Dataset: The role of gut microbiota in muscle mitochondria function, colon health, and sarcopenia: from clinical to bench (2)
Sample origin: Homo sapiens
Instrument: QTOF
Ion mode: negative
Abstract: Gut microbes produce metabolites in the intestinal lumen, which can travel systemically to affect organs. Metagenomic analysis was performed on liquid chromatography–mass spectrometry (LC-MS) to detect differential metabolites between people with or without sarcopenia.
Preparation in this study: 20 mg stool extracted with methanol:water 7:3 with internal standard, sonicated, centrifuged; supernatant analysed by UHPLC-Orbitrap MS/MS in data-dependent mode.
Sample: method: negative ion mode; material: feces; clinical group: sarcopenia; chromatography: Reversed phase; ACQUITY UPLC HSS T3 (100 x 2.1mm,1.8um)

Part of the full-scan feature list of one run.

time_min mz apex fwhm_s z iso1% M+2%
5.95 215.165 2.8e2 3 - - -
5.96 217.850 4.2e2 9 - - -
5.96 437.253 3.1e2 13 - - -
5.99 323.183 1.1e3 3 - - -
5.99 428.063 8.6e2 3 - - -
5.99 364.197 7.6e2 3 - - -
5.99 519.378 4.2e2 2 - - -
5.99 194.955 3.2e2 6 - - -
5.99 255.766 2.5e2 3 - - -
6.00 283.191 5.9e2 3 - - -
6.00 311.998 3.5e2 7 - - -
6.00 241.793 2.8e2 7 - - -
6.00 188.137 7.5e2 31 - - -
6.01 211.947 4.8e2 9 - - -
6.01 78.959 4.0e2 15 - - -
6.01 343.212 3.7e2 6 - - -
6.01 257.175 3.6e2 12 - - -
6.01 394.243 3.5e2 4 - - -
6.02 464.301 1.1e3 3 1 33 -
6.03 332.251 2.9e2 3 - - -
6.03 515.267 2.6e2 5 - - -
6.04 469.225 6.8e2 4 - - -
6.05 365.059 5.1e2 3 - - -
6.05 395.243 4.2e2 7 - - -
6.05 303.068 4.1e2 3 - - -
6.05 327.113 7.1e2 3 - - -
6.05 481.276 5.8e2 2 - - -
6.05 393.979 5.7e2 4 - - -
6.05 349.092 5.2e2 3 - - -
6.05 409.221 3.6e2 3 - - -
6.05 433.225 2.8e2 2 - - -
6.06 551.267 7.9e2 7 - - -
6.06 325.201 4.1e2 8 - - -
6.06 348.058 3.6e2 2 - - -
6.06 239.092 3.4e2 2 - - -
6.06 413.254 3.3e2 6 - - -
6.06 358.003 2.9e2 2 - - -
6.07 224.826 3.9e2 41 - - -
6.07 127.113 2.9e2 5 - - -
6.09 129.092 1.1e3 3 - - -
